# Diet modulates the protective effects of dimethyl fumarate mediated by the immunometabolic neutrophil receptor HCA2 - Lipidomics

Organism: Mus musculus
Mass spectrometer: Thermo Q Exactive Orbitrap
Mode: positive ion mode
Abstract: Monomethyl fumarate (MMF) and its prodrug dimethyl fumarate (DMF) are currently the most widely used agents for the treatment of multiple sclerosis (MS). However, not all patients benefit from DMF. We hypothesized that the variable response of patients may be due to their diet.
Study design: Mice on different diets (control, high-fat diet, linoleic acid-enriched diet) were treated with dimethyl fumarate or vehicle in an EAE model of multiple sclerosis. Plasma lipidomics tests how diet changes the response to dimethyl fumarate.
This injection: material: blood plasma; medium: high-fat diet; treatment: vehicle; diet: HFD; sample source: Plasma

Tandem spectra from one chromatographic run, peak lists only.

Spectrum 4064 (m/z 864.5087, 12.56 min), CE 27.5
184.074 999
796.522 163
91.952 109
86.097 53

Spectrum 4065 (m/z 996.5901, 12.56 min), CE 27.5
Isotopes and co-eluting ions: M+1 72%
91.950 999
677.551 949
146.983 508
801.537 287
687.771 255
860.611 252
671.983 239
366.389 216
191.062 210
611.268 194

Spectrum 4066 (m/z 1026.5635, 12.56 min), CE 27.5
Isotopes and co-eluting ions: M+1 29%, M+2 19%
91.952 999
146.983 417
763.515 286
822.590 265
184.075 196
86.097 190
515.106 188
464.809 175
480.809 166
110.053 165

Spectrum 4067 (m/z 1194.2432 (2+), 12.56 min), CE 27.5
677.554 999
1869.346 969
705.895 843
1197.801 828
678.557 726
352.070 655
292.247 568
167.828 427

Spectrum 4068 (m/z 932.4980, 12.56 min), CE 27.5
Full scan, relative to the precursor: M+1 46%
796.524 999
91.949 482
167.980 172
172.862 151
234.913 143
218.819 136
143.135 135
722.983 133
264.921 115

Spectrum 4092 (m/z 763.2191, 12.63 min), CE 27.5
184.074 999
185.078 59

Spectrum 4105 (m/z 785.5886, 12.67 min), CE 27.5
184.074 999
146.982 123
86.097 65

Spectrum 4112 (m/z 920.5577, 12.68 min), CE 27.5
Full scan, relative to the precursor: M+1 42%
146.982 999
91.954 453
601.518 453
725.512 383
86.097 242
784.570 200
579.541 194
348.258 177
330.328 174
787.821 167

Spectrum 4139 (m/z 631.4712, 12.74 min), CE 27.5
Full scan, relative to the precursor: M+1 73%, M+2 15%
91.949 999
451.018 631
69.066 598
96.054 485
67.934 475

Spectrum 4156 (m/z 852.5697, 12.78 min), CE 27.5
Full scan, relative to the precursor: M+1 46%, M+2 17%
146.982 999
601.519 572
725.512 374
184.074 330
86.097 310
784.582 281
579.536 270
185.078 64
91.953 49

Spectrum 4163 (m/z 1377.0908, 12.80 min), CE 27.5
146.982 999
579.536 272
602.519 266
601.518 265
726.514 226
725.507 180
580.536 123
995.910 100
1252.781 97
146.168 92

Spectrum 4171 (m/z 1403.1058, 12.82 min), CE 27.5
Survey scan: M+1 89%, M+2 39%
146.982 999
627.536 388
601.518 361
725.511 251
784.587 224
579.537 211
751.531 188
810.600 174
605.553 120

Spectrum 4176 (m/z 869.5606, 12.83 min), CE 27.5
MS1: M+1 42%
91.950 999
146.982 929
86.097 308
628.535 292
601.521 235
454.779 209
186.820 175
725.514 150
766.354 141
68.914 124

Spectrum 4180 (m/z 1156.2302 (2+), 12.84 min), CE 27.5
1171.784 999
810.603 583
627.534 474
2011.805 381
184.074 378
1927.905 370
751.523 351
1501.837 346
547.887 292
392.549 282

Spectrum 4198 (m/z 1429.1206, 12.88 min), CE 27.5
146.982 999
627.535 990
751.528 522
810.602 451
605.553 365
467.254 53

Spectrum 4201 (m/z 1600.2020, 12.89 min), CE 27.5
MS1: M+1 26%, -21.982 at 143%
184.074 999
146.982 349
628.537 260
627.534 255
752.531 185
811.603 166
751.527 135
810.599 119
605.552 86
606.553 84

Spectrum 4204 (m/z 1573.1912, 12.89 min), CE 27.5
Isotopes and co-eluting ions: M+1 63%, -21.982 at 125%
184.074 999
146.982 961
601.517 583
627.532 526
725.509 414
810.602 369
811.603 362
628.542 341
784.590 310
602.524 288

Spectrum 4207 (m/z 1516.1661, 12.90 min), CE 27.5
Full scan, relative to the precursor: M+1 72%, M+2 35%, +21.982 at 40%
184.074 999
146.983 53

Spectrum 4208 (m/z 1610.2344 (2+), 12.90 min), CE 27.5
810.602 999
751.526 679
627.536 633
650.589 558
774.582 500
833.656 346
811.609 228
752.535 188
651.589 167
834.660 159

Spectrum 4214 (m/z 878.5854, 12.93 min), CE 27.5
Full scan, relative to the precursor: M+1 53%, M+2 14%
146.982 999
627.534 700
751.529 362
86.097 314
810.601 302
605.552 260
91.952 45

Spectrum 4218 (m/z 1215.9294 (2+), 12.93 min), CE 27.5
650.587 999
774.580 755
627.535 745
810.601 666
751.528 576
833.654 345
651.592 315
811.606 301
775.581 207
605.552 189

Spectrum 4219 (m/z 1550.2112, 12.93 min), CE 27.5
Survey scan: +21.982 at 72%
184.074 999
185.077 64

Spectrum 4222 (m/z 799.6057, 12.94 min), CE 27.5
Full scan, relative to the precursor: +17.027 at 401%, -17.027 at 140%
184.074 999
185.078 123
91.951 94

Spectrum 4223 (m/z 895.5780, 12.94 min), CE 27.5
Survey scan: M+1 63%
146.982 999
627.532 801
91.954 789
751.525 481
86.097 451
810.594 444
605.551 356
91.947 201
803.742 162
368.254 146

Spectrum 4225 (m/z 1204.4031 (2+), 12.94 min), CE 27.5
627.535 999
810.600 963
751.527 688
605.553 340
628.538 304
811.606 303
752.530 263
606.556 91
467.256 50
198.089 42

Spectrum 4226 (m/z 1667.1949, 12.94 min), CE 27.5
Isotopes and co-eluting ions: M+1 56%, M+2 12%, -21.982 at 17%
810.600 999
627.533 988
751.526 892
146.982 819
628.536 618
811.605 544
752.532 486
605.554 313
650.588 150
606.558 144

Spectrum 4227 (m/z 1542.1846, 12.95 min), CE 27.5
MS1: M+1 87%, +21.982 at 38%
184.074 999

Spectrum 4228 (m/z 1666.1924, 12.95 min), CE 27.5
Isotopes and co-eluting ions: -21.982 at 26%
627.534 999
810.601 912
751.529 642
146.982 610
605.553 358
650.584 102
651.594 99
198.089 85
1268.822 76
732.765 72

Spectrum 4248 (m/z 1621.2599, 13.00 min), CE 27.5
650.587 999
651.591 565
774.580 532
775.583 389
146.982 332
627.535 273
833.655 184
184.074 184
751.525 177
810.599 164

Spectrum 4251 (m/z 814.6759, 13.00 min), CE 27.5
184.074 999
185.077 66
186.079 42
86.097 41

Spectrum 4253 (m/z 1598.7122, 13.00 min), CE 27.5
627.535 999
751.527 648
810.600 630
146.982 627
605.553 354
184.074 129
198.090 69
628.540 55
811.603 48
467.254 44

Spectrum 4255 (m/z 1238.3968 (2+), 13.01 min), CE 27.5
810.601 999
627.533 748
751.528 709
605.553 264
628.536 259
811.604 258
752.534 169
650.589 134
774.581 74
606.554 72

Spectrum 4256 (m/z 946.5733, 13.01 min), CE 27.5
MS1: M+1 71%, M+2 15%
146.982 999
627.534 817
751.526 438
810.608 408
86.097 313
605.555 290
91.953 234
515.170 61
300.840 61
256.997 60

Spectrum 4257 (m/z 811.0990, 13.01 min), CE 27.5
146.982 999
184.074 828
627.535 350
86.097 343
605.552 190
751.527 105
628.536 41

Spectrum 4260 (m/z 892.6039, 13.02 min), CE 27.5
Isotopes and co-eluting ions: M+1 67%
146.982 999
627.536 919
86.097 429
751.530 427
91.953 333
810.597 286
605.552 258
651.595 192
184.074 137
623.089 116

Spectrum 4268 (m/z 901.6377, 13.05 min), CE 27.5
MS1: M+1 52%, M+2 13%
650.588 999
774.580 540
86.097 226
146.982 155
833.651 150
91.952 78

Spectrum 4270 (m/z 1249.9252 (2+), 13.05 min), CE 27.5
650.589 999
810.598 925
627.532 741
774.583 677
651.588 651
811.605 587
751.521 566
775.584 555
628.535 466
833.659 422

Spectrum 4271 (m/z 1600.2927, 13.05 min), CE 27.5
184.074 999
146.982 417
628.537 348
627.535 291
752.530 212
811.598 177
751.527 155
810.601 154
605.556 112
629.541 108

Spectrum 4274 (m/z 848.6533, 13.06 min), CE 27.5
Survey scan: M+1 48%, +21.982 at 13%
184.074 999
91.951 128
146.982 89
86.097 74

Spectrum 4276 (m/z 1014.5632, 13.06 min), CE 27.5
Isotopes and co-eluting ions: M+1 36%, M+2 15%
627.535 999
146.982 973
810.606 875
751.524 648
86.097 333
91.949 322
605.553 212
974.271 121
756.315 113
492.907 112

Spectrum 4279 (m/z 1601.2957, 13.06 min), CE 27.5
184.074 999
146.982 248
628.538 190
627.530 188
753.540 128
629.545 110
752.537 97
812.611 94
185.077 81
811.607 74

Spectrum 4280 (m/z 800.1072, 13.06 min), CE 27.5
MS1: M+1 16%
184.074 999
91.949 80
185.077 72
91.955 64
86.097 47

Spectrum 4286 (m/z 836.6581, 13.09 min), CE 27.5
184.074 999
146.982 412
86.097 211
653.542 189
91.951 112
631.570 81
777.556 41

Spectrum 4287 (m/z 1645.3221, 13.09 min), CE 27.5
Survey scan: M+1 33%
650.585 999
774.584 524
651.590 495
810.595 241
627.526 241
146.982 220
1164.099 215
1299.065 181
534.048 170
317.935 127

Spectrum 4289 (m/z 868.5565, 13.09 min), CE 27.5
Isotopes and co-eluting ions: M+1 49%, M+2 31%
146.982 999
627.535 639
91.952 394
751.525 377
810.596 284
86.097 267
605.547 179
184.074 167
289.799 85
781.025 80

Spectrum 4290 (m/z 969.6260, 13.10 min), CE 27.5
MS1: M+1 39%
650.589 999
774.580 519
91.952 338
86.097 193
833.646 161
146.983 100
461.915 86
239.203 82
422.415 80
178.921 78

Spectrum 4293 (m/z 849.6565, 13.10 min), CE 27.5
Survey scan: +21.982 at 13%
184.074 999
86.097 116
162.956 110
185.077 90
91.949 84
146.982 80
598.554 58
91.955 46

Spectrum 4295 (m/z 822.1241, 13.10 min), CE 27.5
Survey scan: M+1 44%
184.074 999
91.953 223
146.982 123
800.597 56
431.386 48
86.097 47
101.060 41

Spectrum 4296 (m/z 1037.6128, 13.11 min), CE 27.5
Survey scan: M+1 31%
650.586 999
774.573 627
91.954 381
833.650 354
91.948 328
146.982 258
86.097 221
316.040 200
94.017 182
685.471 182

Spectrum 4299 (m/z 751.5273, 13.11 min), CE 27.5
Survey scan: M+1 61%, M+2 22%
146.983 999
91.954 475
91.948 304
709.108 180
243.268 132

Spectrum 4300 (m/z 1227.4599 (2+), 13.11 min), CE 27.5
650.590 999
774.582 655
810.599 354
752.535 302
833.654 293
2209.281 237
1152.778 221
697.009 211
533.810 199
418.025 199

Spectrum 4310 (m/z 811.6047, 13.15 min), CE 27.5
184.074 999
146.982 126
86.097 65
628.538 43

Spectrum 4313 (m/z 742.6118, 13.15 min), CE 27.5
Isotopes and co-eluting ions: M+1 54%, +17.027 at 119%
184.074 999
91.951 48

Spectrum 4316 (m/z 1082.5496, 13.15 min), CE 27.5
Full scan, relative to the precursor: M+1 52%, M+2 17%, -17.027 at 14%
146.982 999
810.597 865
91.951 744
627.532 653
751.523 386
605.554 274
86.097 222
278.089 169
123.878 164
88.924 154

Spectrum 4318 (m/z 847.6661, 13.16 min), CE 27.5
184.074 999
91.953 679
492.538 240
426.951 210
566.650 198
91.948 188
139.130 184
80.890 179

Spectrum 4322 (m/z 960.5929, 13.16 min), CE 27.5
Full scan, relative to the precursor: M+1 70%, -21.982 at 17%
91.954 999
146.982 951
627.534 633
751.521 617
601.518 588
86.097 387
91.947 343
204.224 269
192.937 229
158.962 226

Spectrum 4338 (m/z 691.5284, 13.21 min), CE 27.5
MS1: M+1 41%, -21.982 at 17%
691.529 999
91.950 119
353.247 113
339.290 102
171.907 49
91.955 48
105.883 38
98.017 32

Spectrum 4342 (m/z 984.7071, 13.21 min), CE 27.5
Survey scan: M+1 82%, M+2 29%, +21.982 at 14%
625.521 999
91.953 635
219.175 289
926.860 204
915.006 184
334.742 168
364.909 160
111.950 137

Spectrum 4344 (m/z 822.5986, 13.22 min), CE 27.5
184.074 999
86.097 48

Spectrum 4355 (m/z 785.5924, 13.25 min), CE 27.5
184.074 999

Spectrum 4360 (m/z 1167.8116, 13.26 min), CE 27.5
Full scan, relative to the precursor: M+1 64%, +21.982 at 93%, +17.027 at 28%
622.614 999
91.954 865
204.088 684
91.948 440
186.076 417
144.066 321
579.423 263
984.503 259
282.280 256
115.937 249

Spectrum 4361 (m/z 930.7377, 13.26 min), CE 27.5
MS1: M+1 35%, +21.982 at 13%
91.952 999
571.553 821
146.982 363
570.545 308
679.559 275
724.352 189
726.760 166
152.851 151
188.987 150
201.997 147

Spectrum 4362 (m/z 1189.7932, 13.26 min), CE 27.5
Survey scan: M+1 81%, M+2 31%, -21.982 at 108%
1189.798 999
91.951 393
498.181 116
1183.951 114
624.567 106
207.981 100

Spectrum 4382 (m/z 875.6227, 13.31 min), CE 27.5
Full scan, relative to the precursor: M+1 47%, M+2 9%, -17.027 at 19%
624.571 999
748.564 520
86.097 191
807.640 146
146.982 122
91.950 66
184.074 60

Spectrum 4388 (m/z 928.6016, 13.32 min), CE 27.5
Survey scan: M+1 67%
677.551 999
146.982 502
86.097 377
801.535 371
91.949 240
860.612 175
91.955 164
568.138 73
71.073 69
154.188 69

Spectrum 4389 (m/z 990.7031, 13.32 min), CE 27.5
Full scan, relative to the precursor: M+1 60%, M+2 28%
197.081 999
91.951 297
151.806 97
161.132 89
81.070 85
452.712 84
155.006 80
95.113 75

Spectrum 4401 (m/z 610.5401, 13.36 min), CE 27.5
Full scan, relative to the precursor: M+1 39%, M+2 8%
610.542 999
91.952 44
299.260 20
346.335 19
272.010 13
321.240 10
399.989 9

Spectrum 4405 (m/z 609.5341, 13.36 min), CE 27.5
609.536 999
91.952 66
345.330 30
578.059 25
385.081 25
299.261 25
381.425 23
78.894 21
257.138 18

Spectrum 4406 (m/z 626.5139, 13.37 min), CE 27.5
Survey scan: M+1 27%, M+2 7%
262.254 999
91.949 889
91.955 662
280.262 316
473.520 270
524.842 256
223.064 235
141.831 226
152.123 199

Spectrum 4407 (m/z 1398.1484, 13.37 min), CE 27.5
146.982 999
627.533 766
751.524 552
810.604 445
605.550 373
750.564 129
974.206 108

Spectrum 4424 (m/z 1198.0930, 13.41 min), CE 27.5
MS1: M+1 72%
610.542 999

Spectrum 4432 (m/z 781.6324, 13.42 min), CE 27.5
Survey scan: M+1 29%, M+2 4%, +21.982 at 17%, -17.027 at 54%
184.074 999
185.077 116
146.982 78
91.949 59
86.097 52
91.955 48

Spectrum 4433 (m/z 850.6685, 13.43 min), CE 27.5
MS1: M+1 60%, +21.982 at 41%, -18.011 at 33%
184.074 999
91.949 61

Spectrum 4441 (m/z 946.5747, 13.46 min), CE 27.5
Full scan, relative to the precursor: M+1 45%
146.983 999
627.531 773
91.954 669
751.526 397
86.097 306
461.116 264
96.910 216
96.995 209

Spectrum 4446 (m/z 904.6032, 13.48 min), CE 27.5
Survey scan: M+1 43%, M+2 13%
146.982 999
653.546 880
86.097 400
836.609 346
777.537 307
91.950 294
631.567 255
650.876 117
594.432 112
680.779 111

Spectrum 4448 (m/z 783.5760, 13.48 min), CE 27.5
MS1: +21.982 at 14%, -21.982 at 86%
184.074 999
185.077 120
86.097 76
91.954 59
91.948 42

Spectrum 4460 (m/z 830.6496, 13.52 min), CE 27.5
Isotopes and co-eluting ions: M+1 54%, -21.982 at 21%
830.650 999
91.949 23
91.955 21
184.074 15
732.466 12
647.500 11
534.556 10
269.950 10
479.841 9
173.999 9

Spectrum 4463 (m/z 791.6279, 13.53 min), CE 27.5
184.074 999
264.269 889
265.273 517
185.077 393
186.078 214
262.255 196
91.954 75
263.259 68
91.948 64
282.279 60

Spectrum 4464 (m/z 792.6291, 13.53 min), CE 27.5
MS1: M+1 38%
184.074 999
264.269 118
265.274 79
91.949 43

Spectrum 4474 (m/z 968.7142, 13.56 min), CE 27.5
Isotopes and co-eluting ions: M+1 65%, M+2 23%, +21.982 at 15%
91.952 999
361.274 430
219.176 317
478.664 231
784.519 229
413.278 221
366.881 216
780.055 212
961.274 210
535.768 206

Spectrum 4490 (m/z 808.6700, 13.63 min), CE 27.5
184.074 999
146.982 642
86.097 344
625.571 306
91.952 258
749.552 138
264.269 108
749.391 51
479.142 49
226.088 47

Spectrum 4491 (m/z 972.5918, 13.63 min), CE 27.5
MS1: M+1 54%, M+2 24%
146.982 999
653.549 924
91.953 617
777.536 550
836.606 420
86.097 267
631.564 202
777.666 154
136.171 150
316.200 145

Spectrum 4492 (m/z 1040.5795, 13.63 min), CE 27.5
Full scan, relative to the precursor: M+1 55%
653.548 999
91.954 454
777.541 444
146.982 438
86.097 371
836.617 312
514.693 274
858.577 258
525.208 219
499.298 218

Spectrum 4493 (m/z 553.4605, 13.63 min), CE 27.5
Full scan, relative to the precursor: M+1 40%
553.461 999
91.953 370
477.151 214
142.069 196
95.123 174
79.876 165
55.911 160

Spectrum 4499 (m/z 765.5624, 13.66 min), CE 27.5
203.118 999
235.091 843
709.493 525
120.081 370
236.098 340
146.060 271
748.287 219
609.798 212
398.880 211
85.053 202

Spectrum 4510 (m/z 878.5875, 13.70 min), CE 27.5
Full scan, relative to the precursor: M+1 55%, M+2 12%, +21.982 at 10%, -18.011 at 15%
146.982 999
627.534 712
751.521 476
810.588 368
91.953 367
86.097 356
605.550 323
184.074 208
666.049 158
250.876 155

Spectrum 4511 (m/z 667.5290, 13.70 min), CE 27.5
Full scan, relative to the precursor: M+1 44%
667.528 999
91.954 396
91.948 316
112.017 176

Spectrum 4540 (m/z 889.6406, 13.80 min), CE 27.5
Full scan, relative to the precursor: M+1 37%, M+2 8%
638.587 999
762.578 539
86.097 311
91.952 270
146.982 246
821.653 138
425.140 73
397.360 60
70.953 55

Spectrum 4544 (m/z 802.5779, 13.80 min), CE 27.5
184.074 999
185.077 55
186.078 48
86.096 44

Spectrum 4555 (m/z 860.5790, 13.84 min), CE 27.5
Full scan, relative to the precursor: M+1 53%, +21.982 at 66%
222.015 999
91.951 457
677.548 209
120.967 194
146.982 187
86.097 180
124.038 164
151.143 128
401.413 116
815.861 107

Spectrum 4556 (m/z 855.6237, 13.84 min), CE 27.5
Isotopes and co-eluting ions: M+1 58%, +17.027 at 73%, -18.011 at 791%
91.953 999
184.074 715
243.802 420
91.948 362
362.672 342
111.954 336
536.432 331
180.986 312
346.874 310
294.893 287

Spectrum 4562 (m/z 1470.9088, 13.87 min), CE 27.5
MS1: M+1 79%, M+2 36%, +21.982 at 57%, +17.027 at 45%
204.087 999
264.269 756
186.077 612
126.055 294
138.055 242
144.066 237
618.619 205
290.088 152
282.279 98
168.066 92

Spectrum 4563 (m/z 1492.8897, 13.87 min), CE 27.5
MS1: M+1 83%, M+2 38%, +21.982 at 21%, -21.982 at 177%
1185.800 999
982.728 85
1448.897 41

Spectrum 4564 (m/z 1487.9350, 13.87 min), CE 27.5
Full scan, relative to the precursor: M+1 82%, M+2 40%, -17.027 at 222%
204.087 999
264.269 610
186.077 467
126.055 230
618.620 187
138.055 183
144.066 171
290.088 168
168.066 85
282.281 82

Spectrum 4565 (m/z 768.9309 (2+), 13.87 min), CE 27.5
1185.799 999
352.063 763
184.074 514
1186.783 197
768.928 129
1293.786 86
1514.879 73
308.722 70
499.559 62
400.671 61

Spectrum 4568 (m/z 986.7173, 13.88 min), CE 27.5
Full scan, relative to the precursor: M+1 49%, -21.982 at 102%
986.711 999
91.954 425
732.663 129
243.271 129
244.999 121
577.341 115
69.004 113
325.031 108
316.856 102
218.762 98

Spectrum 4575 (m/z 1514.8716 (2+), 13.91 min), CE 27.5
1185.794 999
1514.882 352
1496.865 145
352.060 113
597.236 95
748.713 84
288.049 75
421.403 70
215.658 69
253.087 63

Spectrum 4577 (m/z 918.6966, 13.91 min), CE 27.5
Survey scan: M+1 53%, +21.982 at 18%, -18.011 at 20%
337.274 999
91.953 833
219.176 369
364.262 249
779.364 240
400.067 217
368.190 185
79.013 178
460.880 173
75.074 170

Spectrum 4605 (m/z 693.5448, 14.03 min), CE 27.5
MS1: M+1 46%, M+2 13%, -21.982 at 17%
693.545 999
91.951 151
77.060 51
339.290 44
205.003 39
333.828 36
640.366 36
511.409 35
181.234 32
148.116 31

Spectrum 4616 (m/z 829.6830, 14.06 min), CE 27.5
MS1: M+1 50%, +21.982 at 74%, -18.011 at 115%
184.074 999
91.950 90
91.955 45

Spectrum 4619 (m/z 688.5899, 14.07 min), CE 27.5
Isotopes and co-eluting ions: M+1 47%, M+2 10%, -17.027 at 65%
91.954 999
85.992 424
107.998 420
347.065 391
424.144 382

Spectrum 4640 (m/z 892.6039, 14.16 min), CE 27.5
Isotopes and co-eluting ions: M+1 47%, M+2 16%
146.982 999
184.074 852
91.951 612
641.544 435
86.097 307
765.535 222
824.565 212
619.568 185
880.993 165
354.160 137

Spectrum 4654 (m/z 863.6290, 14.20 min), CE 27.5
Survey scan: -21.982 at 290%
612.571 999
736.566 853
222.014 700
146.983 573
91.949 396
86.097 289
91.955 280
795.643 274
680.566 263
184.074 191

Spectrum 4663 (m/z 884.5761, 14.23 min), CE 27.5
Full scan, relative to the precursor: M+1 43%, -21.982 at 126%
884.577 999
91.951 528
243.996 181
852.562 139
83.907 108

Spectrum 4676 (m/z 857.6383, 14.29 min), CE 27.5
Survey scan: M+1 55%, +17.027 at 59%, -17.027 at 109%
91.954 999
828.405 308
277.262 297
67.012 229

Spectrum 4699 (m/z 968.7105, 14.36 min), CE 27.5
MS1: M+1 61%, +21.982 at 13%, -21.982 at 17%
91.950 999
387.290 869
219.175 333
279.268 259
176.914 242
109.959 240
517.934 231
247.957 203
163.061 201
152.063 193

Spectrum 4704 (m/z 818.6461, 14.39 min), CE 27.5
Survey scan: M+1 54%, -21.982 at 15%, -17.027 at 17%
184.074 999
818.650 594
91.952 244
220.254 51
98.016 51
62.954 45

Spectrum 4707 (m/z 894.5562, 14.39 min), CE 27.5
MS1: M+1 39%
826.571 999
91.950 264
184.073 189
167.981 106
233.910 90
851.374 88
343.183 83

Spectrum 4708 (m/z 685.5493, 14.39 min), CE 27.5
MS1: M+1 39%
91.954 999
91.948 714
242.179 436
70.989 361

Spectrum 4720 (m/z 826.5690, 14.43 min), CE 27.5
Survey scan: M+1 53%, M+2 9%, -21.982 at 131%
184.074 999
826.570 889
167.980 401
91.950 212
185.991 172
185.078 161
86.097 74
783.513 69
779.520 65
643.566 64

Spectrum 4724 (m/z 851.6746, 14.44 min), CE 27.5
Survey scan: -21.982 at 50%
184.074 999
851.681 402
91.950 263
185.077 94
181.221 80
137.909 79
271.198 76
112.967 74
565.871 72
645.687 70

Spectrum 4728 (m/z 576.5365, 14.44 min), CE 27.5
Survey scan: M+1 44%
91.952 999
502.702 464
131.865 461
284.873 423
246.027 422
342.161 374
146.033 373
341.136 369
65.004 364
66.951 305

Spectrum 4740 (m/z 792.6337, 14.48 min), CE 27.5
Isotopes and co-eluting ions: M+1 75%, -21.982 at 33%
792.635 999
184.074 541
91.953 297
387.289 129
366.019 79
67.901 57

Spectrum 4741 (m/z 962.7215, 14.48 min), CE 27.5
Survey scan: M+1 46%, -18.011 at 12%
603.538 999
826.573 523
91.949 216
219.175 150
265.254 103
541.484 90
96.132 89
583.431 85
132.003 83
167.981 79

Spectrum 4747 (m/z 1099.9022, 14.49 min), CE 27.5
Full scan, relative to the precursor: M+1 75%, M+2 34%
1031.681 999
91.950 867
296.817 370
129.951 344
147.190 324

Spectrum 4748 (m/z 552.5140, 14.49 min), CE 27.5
91.950 999
128.828 765
286.997 759
344.148 757
77.959 707
230.013 692
249.300 684

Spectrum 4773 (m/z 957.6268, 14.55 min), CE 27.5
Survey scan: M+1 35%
638.587 999
91.950 767
762.577 517
86.097 328
730.664 267
521.501 244
372.771 199
406.098 190
404.717 189
410.707 186

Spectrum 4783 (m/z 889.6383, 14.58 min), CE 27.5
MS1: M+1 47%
638.588 999
762.577 609
86.097 278
91.953 215
146.982 175
821.654 119
70.953 75
102.961 69
225.263 67
96.036 63
